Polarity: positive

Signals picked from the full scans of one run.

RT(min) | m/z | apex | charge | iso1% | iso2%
13.51 | 917.508 | 4.4e1 | - | - | -
13.51 | 639.124 | 2.8e1 | - | - | -
13.52 | 888.519 | 2.8e1 | 1 | 54 | 29
13.52 | 449.252 | 2.2e1 | - | - | -
13.53 | 270.092 | 7.5e1 | - | - | -
13.53 | 529.386 | 5.7e1 | 1 | 32 | -
13.53 | 491.274 | 4.5e1 | - | - | -
13.53 | 1022.459 | 2.4e1 | - | - | -
13.53 | 464.207 | 2.4e1 | - | - | -
13.53 | 947.512 | 2.3e1 | - | - | -
13.54 | 966.533 | 6.8e1 | 1 | 44 | -
13.54 | 304.971 | 3.4e1 | - | - | -
13.54 | 300.977 | 2.3e1 | - | - | -
13.54 | 1019.446 | 1.9e1 | - | - | -
13.55 | 537.189 | 3.8e1 | - | - | -
13.55 | 839.485 | 2.4e1 | - | - | -
13.55 | 579.188 | 2.0e1 | - | - | -
13.56 | 338.274 | 3.6e1 | - | - | -
13.56 | 112.516 | 2.9e1 | - | - | -
13.56 | 988.515 | 2.7e1 | 1 | 47 | -
13.56 | 578.195 | 3.4e1 | - | - | -
13.56 | 711.200 | 3.3e1 | - | - | -
13.56 | 113.016 | 2.1e1 | - | - | -
13.56 | 691.428 | 2.0e1 | - | - | -
13.57 | 894.478 | 4.8e1 | - | - | -
13.57 | 1023.447 | 2.8e1 | - | - | -
13.57 | 435.254 | 2.6e1 | - | - | -
13.57 | 538.186 | 2.4e1 | - | - | -
13.57 | 101.070 | 2.4e1 | - | - | -
13.57 | 947.527 | 2.2e1 | 1 | 77 | -
13.57 | 270.598 | 2.1e1 | - | - | -
13.58 | 448.251 | 7.9e1 | - | - | -
13.58 | 987.511 | 5.8e1 | - | - | -
13.58 | 184.984 | 4.2e1 | - | - | -
13.59 | 461.270 | 2.2e1 | - | - | -
13.60 | 270.096 | 7.8e1 | - | - | -
13.60 | 143.958 | 4.3e1 | - | - | -
13.61 | 290.608 | 5.9e1 | 2 | 31 | -
13.61 | 540.192 | 5.8e1 | - | - | -
13.61 | 484.262 | 4.3e1 | - | - | -
